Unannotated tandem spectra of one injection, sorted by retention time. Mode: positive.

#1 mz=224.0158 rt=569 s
#m/z (Th)	Int.
56.944	21.4
72.938	19.3
73.066	2.1
74.954	4.9
90.949	3.9
91.056	2.6
93.071	9.9
96.939	3.2
97.971	23.8
99.950	2.0
102.950	3.1
113.966	100.0
114.950	3.9
118.945	2.1
121.067	1.9
130.969	2.7
131.977	19.4
132.961	2.5
137.967	2.6
141.961	40.8
153.961	1.8
155.977	13.0
156.986	3.5
159.972	45.7
165.057	4.0
177.959	6.2
182.988	2.1
200.977	10.7

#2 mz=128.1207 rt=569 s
#m/z (Th)	Int.
58.066	1.8
59.062	9.4
60.046	1.8
70.066	55.9
82.067	1.9
83.062	1.9
84.082	1.2
85.078	34.7
86.062	1.9
86.073	1.1
87.093	1.0
111.094	100.0
128.120	14.2

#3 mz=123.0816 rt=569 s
#m/z (Th)	Int.
54.035	2.6
55.030	2.0
69.046	1.5
81.046	6.8
82.054	100.0
83.062	9.3
95.062	2.9
96.070	6.6
97.078	1.6
106.075	1.7
107.062	1.6
108.058	1.4
123.082	10.4

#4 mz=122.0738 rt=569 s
#m/z (Th)	Int.
54.035	18.5
56.051	3.0
57.035	1.2
57.979	1.0
58.054	1.0
64.019	2.0
68.051	2.3
81.046	40.8
82.054	10.0
84.904	1.1
95.062	8.2
99.990	1.2
104.073	5.9
105.047	3.6
105.072	33.9
122.074	100.0

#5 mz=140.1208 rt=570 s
#m/z (Th)	Int.
55.030	2.3
56.051	6.3
57.046	5.5
58.030	19.9
58.066	21.3
59.062	2.0
68.051	2.9
69.071	1.9
70.067	6.1
71.062	10.5
72.046	3.3
72.082	2.9
81.046	5.1
82.067	5.6
83.062	7.8
95.062	5.1
97.078	6.5
98.073	100.0
98.098	2.2
99.057	17.7
99.076	3.2
99.093	6.1
108.070	4.0
111.094	2.3
116.974	4.7
122.074	39.8
123.094	7.1
140.121	23.2

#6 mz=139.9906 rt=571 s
#m/z (Th)	Int.
55.030	4.7
56.051	7.1
57.046	4.0
57.936	2.5
58.030	12.5
58.066	44.2
68.051	2.7
69.071	4.8
70.066	9.7
71.062	6.3
72.046	3.1
72.082	5.4
81.046	5.4
82.067	7.8
83.062	17.5
95.062	3.4
96.082	3.7
97.078	9.6
98.073	100.0
98.098	3.3
99.057	17.8
99.076	5.2
99.093	6.5
108.070	4.2
111.094	4.0
116.974	12.2
122.073	41.8
123.094	7.6

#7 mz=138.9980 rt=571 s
#m/z (Th)	Int.
54.035	3.9
56.051	11.9
56.944	7.7
57.046	9.9
57.054	1.8
70.066	5.7
71.062	4.5
72.938	3.2
80.051	1.6
81.046	17.9
82.066	1.6
83.062	2.6
94.067	1.9
95.062	5.9
96.057	2.6
96.083	5.6
97.066	2.4
97.078	8.4
98.049	2.8
98.073	100.0
98.098	5.1
111.094	3.6
112.089	4.9
113.966	4.9
121.078	2.8
122.074	39.2
122.098	3.4
131.976	1.4

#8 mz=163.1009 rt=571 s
#m/z (Th)	Int.
54.035	100.0
56.051	1.3
68.051	4.6
80.051	2.3
81.046	70.1
82.054	64.3
95.062	11.8
97.078	5.5
105.046	1.5
122.074	63.7
123.081	16.4
136.090	9.3
140.084	2.7
146.075	1.9
163.101	24.6

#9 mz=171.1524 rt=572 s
#m/z (Th)	Int.
55.055	19.4
59.062	3.6
62.892	4.0
70.067	4.2
72.046	100.0
72.082	5.4
83.087	25.3
89.073	95.1
100.114	12.8
113.109	11.0
154.164	5.2
171.152	89.8

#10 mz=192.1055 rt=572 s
#m/z (Th)	Int.
56.051	3.2
59.062	3.7
68.051	3.4
81.046	2.7
91.056	5.7
103.056	8.9
105.072	11.1
107.051	2.8
108.058	3.3
109.078	7.0
110.073	11.1
111.081	8.1
112.089	5.6
118.067	7.4
120.083	25.3
122.074	3.1
124.089	3.5
129.072	6.7
131.052	2.8
134.074	5.6
146.099	100.0
149.085	5.4
150.093	4.0
150.106	6.2
151.101	14.3
164.109	2.8
175.101	6.3
192.105	19.1

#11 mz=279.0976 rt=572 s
#m/z (Th)	Int.
62.984	1.8
91.055	5.1
92.051	12.0
108.046	12.6
109.089	2.0
109.974	2.2
117.072	4.0
124.089	20.0
149.026	28.5
155.088	3.0
156.014	8.7
170.189	2.3
173.053	4.2
201.050	20.7
204.047	20.6
218.114	2.2
219.061	35.0
233.137	2.6
234.139	2.0
279.098	100.0

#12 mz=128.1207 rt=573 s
#m/z (Th)	Int.
56.051	1.2
58.066	2.2
59.062	11.6
60.046	1.6
68.051	2.2
70.066	100.0
82.067	2.7
83.062	1.5
84.082	1.9
85.078	29.9
86.062	2.3
86.073	1.3
86.098	1.2
87.093	1.3
94.067	1.1
111.094	98.2
128.121	9.6

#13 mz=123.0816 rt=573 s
#m/z (Th)	Int.
54.035	1.9
55.030	1.4
81.046	5.1
82.054	100.0
83.062	5.3
95.062	1.7
96.070	3.5
108.057	1.2
123.082	6.3

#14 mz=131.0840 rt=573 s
#m/z (Th)	Int.
56.916	3.8
57.071	5.8
59.062	3.9
60.046	3.5
69.071	5.4
72.082	4.7
73.085	4.4
78.000	5.5
85.078	77.7
86.098	100.0
87.006	22.1
88.006	34.1
88.077	6.8
88.114	19.6
89.117	12.5
97.011	15.9
103.056	5.2
113.965	4.5
115.966	4.5
116.974	4.3

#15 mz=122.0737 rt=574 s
#m/z (Th)	Int.
54.035	13.1
56.051	1.7
68.051	1.0
81.046	33.5
82.049	1.0
82.054	8.0
84.886	0.6
93.046	0.8
95.062	8.7
104.073	2.3
105.047	2.2
105.072	17.9
122.074	100.0

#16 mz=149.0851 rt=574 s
#m/z (Th)	Int.
52.040	1.6
67.030	100.0
68.051	2.0
81.046	2.2
105.072	1.4
106.075	5.6
108.058	4.3
108.070	14.7
109.078	4.1
122.073	9.3
140.085	2.2
149.085	16.7

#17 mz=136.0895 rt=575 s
#m/z (Th)	Int.
53.004	1.1
54.035	7.1
55.030	2.8
55.043	1.2
56.051	2.1
66.035	1.4
67.030	2.1
68.051	20.6
69.046	2.8
70.045	1.1
78.035	1.6
81.046	3.0
82.067	1.6
83.062	3.7
91.056	17.9
93.046	1.9
94.041	1.3
95.062	61.9
96.057	10.2
96.070	28.4
107.062	2.3
108.058	2.8
109.078	52.0
110.074	2.0
118.067	6.3
119.037	6.3
119.062	5.6
136.089	100.0

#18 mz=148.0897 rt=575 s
#m/z (Th)	Int.
64.928	8.3
66.023	4.1
66.035	28.3
67.030	20.8
79.056	5.3
80.051	4.3
91.056	4.2
103.041	1.9
105.072	100.0
107.062	76.9
108.070	6.5
123.967	7.6
124.970	9.1
125.073	3.1
148.090	76.9

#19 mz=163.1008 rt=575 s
#m/z (Th)	Int.
54.035	100.0
68.051	2.9
71.062	1.5
81.046	80.5
82.054	75.0
95.062	12.2
97.078	6.9
105.047	2.1
122.074	97.3
123.081	34.4
136.089	21.1
140.085	4.1
146.074	1.9
163.101	38.4

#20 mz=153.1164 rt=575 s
#m/z (Th)	Int.
54.035	2.6
56.051	2.3
58.066	2.3
59.062	5.6
68.051	9.8
69.046	7.6
70.066	31.8
71.062	11.4
72.082	2.9
83.062	3.6
84.057	2.7
84.083	1.2
85.078	18.2
95.062	25.6
97.078	3.9
98.009	1.2
98.073	1.3
109.078	6.4
110.073	40.1
111.069	2.2
111.081	17.1
111.094	30.4
112.053	2.0
112.089	100.0
122.073	1.2
126.105	5.7
136.089	29.6
153.116	64.4

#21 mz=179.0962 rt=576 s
#m/z (Th)	Int.
56.014	9.5
56.051	4.8
68.051	16.4
69.046	5.9
70.066	3.7
81.046	2.1
83.062	4.4
95.062	41.3
96.047	2.2
96.057	4.5
97.042	8.5
97.078	5.1
108.057	2.2
109.078	2.2
110.073	10.5
111.094	4.0
120.058	9.6
121.078	4.0
122.074	2.3
124.090	2.7
133.087	4.2
136.090	6.0
137.085	100.0
138.069	2.7
138.105	6.8
161.085	3.3
162.105	2.7
179.096	16.1

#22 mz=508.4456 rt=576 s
#m/z (Th)	Int.
55.056	6.3
57.071	28.7
69.071	18.6
71.087	22.9
81.071	13.2
83.087	10.4
85.103	14.7
95.087	8.6
97.103	9.3
99.046	4.7
109.066	4.4
109.103	5.1
111.119	7.7
123.083	8.3
125.062	10.0
127.078	29.3
139.078	68.9
151.079	4.9
152.132	4.7
177.094	8.4
181.940	4.5
319.306	5.3
347.335	4.8
379.285	4.3
417.380	7.2
445.376	23.1
463.323	7.4
463.386	100.0

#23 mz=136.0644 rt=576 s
#m/z (Th)	Int.
54.035	1.7
68.051	4.7
83.062	1.1
91.056	8.9
95.062	15.6
96.070	7.5
109.052	0.8
109.078	10.4
118.067	2.8
119.037	3.8
119.051	0.9
119.063	1.4
136.064	100.0

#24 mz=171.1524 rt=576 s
#m/z (Th)	Int.
55.056	21.3
59.062	3.7
60.057	7.0
64.056	3.3
70.066	4.2
72.046	100.0
72.082	4.3
83.087	30.9
85.078	4.5
89.073	83.7
100.114	17.4
111.094	10.4
113.110	15.4
154.137	4.6
171.152	80.3

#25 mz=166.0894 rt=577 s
#m/z (Th)	Int.
67.030	1.5
83.062	3.0
93.072	2.0
103.056	10.1
107.051	2.2
107.062	4.7
120.083	100.0
124.089	19.6
125.084	4.3
131.051	1.9
166.089	1.6

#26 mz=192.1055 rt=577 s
#m/z (Th)	Int.
59.062	3.6
68.051	4.1
79.056	3.0
83.062	4.0
91.056	6.0
97.078	3.0
103.056	9.9
105.072	13.5
107.051	3.7
109.078	7.0
110.074	12.7
111.081	8.3
112.089	6.7
117.059	3.6
118.067	7.8
119.051	3.0
120.083	30.5
124.089	3.2
129.072	6.8
131.052	4.7
134.074	4.7
144.083	3.4
146.099	100.0
149.085	6.8
150.105	6.0
151.101	11.6
175.101	7.2
192.106	14.7

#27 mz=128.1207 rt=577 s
#m/z (Th)	Int.
55.055	1.1
58.066	3.7
59.062	10.9
60.046	1.8
68.051	2.4
70.066	94.1
72.082	1.0
82.067	3.0
83.062	2.3
84.082	1.3
85.078	24.8
86.061	4.0
86.073	1.6
87.093	1.7
96.070	1.3
100.077	1.8
111.094	100.0
128.121	8.1

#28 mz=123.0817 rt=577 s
#m/z (Th)	Int.
54.035	1.5
81.046	4.1
82.054	100.0
83.062	6.4
95.062	1.7
96.070	3.1
97.078	1.2
123.082	6.2

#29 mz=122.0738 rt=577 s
#m/z (Th)	Int.
54.035	12.7
56.051	1.2
64.019	0.7
68.051	1.8
81.046	36.6
82.049	1.2
82.054	9.4
95.062	8.6
104.072	0.7
105.047	2.9
105.072	11.1
122.074	100.0

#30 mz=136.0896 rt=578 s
#m/z (Th)	Int.
54.035	4.6
68.051	13.4
69.022	1.1
83.062	3.1
91.056	16.6
93.047	2.5
95.026	1.5
95.062	49.1
96.057	6.1
96.070	22.5
105.886	1.3
109.078	30.6
110.073	1.8
118.067	6.0
119.038	9.6
119.062	3.2
136.089	100.0

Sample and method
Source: Mus musculus
Mass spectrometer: Q Exactive
Data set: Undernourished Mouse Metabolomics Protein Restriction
